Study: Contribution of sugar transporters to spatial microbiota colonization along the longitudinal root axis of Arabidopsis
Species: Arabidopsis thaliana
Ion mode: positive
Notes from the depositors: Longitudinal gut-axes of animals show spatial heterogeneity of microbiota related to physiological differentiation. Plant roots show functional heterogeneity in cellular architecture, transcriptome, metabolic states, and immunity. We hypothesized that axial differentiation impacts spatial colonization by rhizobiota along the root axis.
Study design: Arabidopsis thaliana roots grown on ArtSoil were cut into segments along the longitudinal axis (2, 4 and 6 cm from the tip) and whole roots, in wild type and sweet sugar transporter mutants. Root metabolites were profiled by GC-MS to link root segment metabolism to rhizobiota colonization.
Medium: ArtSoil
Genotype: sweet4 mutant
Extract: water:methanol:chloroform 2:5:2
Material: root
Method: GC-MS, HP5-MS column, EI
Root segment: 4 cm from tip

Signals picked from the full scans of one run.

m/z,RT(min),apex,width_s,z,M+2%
163.0,5.13,2.6e4,1,1,14
176.1,5.14,2.7e4,1,1,25
151.0,5.15,1.8e5,1,1,8
258.0,5.15,4.2e4,1,1,10
204.1,5.15,3.5e4,1,1,11
66.1,5.15,2.6e4,2,-,-
171.1,5.15,4.4e5,1,1,8
186.1,5.15,3.1e4,1,1,7
184.0,5.33,1.8e5,1,1,4
214.0,5.33,8.1e4,1,1,5
229.1,5.33,3.1e4,1,1,-
103.1,5.33,2.8e4,1,-,-
143.0,5.33,2.2e4,1,-,-
73.1,5.37,4.8e5,2,1,20
200.0,5.37,4.4e5,1,1,4
108.0,5.37,6.0e4,1,1,-
89.0,5.37,5.3e4,1,1,-
199.0,5.37,4.4e4,1,-,-
88.0,5.37,3.9e4,1,-,-
80.0,5.37,3.3e4,1,-,-
81.0,5.37,2.2e4,1,-,-
157.0,5.37,1.8e4,1,1,-
191.1,5.39,5.0e4,1,1,10
103.0,5.39,3.4e4,1,-,-
66.0,5.39,2.2e4,2,-,-
281.0,5.41,6.7e4,1,1,19
221.1,5.41,9.3e4,1,1,13
263.1,5.41,2.4e4,1,1,-
126.0,5.45,2.1e4,1,-,-
216.0,5.45,1.7e4,1,1,7
71.1,5.52,4.2e4,2,-,-
85.1,5.52,3.3e4,2,-,-
70.1,5.52,1.7e4,2,-,-
113.1,5.57,3.5e4,1,1,-
281.0,5.64,1.7e4,1,1,20
85.1,5.67,2.0e4,2,-,-
71.1,5.75,4.8e4,1,-,-
70.1,5.75,2.0e4,1,-,-
102.1,5.82,3.8e4,3,-,-
131.1,5.87,5.8e4,1,1,-
152.0,5.94,1.6e5,1,1,5
166.0,5.94,2.4e4,1,-,-
167.1,5.94,2.0e4,1,1,5
207.0,5.97,1.4e5,1,1,13
295.1,5.97,4.3e4,1,1,18
71.1,6.14,6.5e4,1,-,-
85.1,6.14,4.9e4,2,1,-
70.1,6.14,2.0e4,3,-,-
84.1,6.14,1.7e4,2,-,-
207.0,6.17,2.5e5,1,1,13
295.1,6.17,7.4e4,1,1,17
199.0,6.18,6.8e4,1,1,5
85.1,6.20,1.9e4,1,-,-
71.1,6.21,2.4e4,2,-,-
66.0,6.21,2.2e4,2,-,-
73.1,6.22,1.9e5,2,-,-
117.1,6.22,1.8e5,1,1,5
191.1,6.22,5.2e4,1,1,8
190.1,6.22,4.9e4,1,-,-
219.1,6.22,2.1e4,1,1,10
133.0,6.22,1.7e4,1,-,-
173.1,6.31,2.2e4,1,1,-
72.1,6.50,6.6e4,2,-,-
201.1,6.62,5.5e4,1,1,6
83.1,6.62,1.7e4,2,-,-
71.1,6.63,3.2e4,2,-,-
85.1,6.63,2.2e4,1,-,-
187.1,6.68,4.1e4,1,1,5
103.0,6.68,3.0e4,1,1,-
116.1,6.69,1.3e5,1,1,6
102.1,6.86,6.0e4,1,-,-
169.1,6.88,4.7e4,1,1,-
154.1,6.88,4.1e4,1,-,-
83.1,6.88,3.9e4,1,1,-
97.1,6.88,3.8e4,2,1,6
87.1,6.88,2.0e4,2,-,-
139.1,6.88,1.8e4,1,1,-
281.0,6.92,2.9e4,2,1,20
169.1,6.94,4.5e4,2,1,-
154.1,6.94,4.1e4,1,1,-
83.1,6.94,4.0e4,1,-,-
97.1,6.94,3.6e4,2,1,-
87.1,6.94,2.1e4,2,-,-
84.1,6.99,7.2e4,2,1,-
265.1,6.99,5.7e4,2,1,7
142.1,6.99,2.1e4,2,-,-
226.1,6.99,4.1e4,1,1,5
183.1,6.99,3.8e4,2,-,-
211.1,6.99,1.9e4,1,-,-
152.0,7.07,6.5e4,1,1,5
167.1,7.07,2.3e4,1,1,5
147.1,7.13,3.9e6,2,1,8
73.1,7.13,2.1e6,2,1,10
133.0,7.13,1.3e6,2,1,9
220.1,7.13,1.1e6,1,1,9
235.1,7.13,1.0e6,1,1,9
146.1,7.13,5.5e5,1,-,-
160.0,7.13,3.3e5,1,1,25
86.0,7.13,2.9e5,2,1,16
72.1,7.13,2.4e5,2,-,-
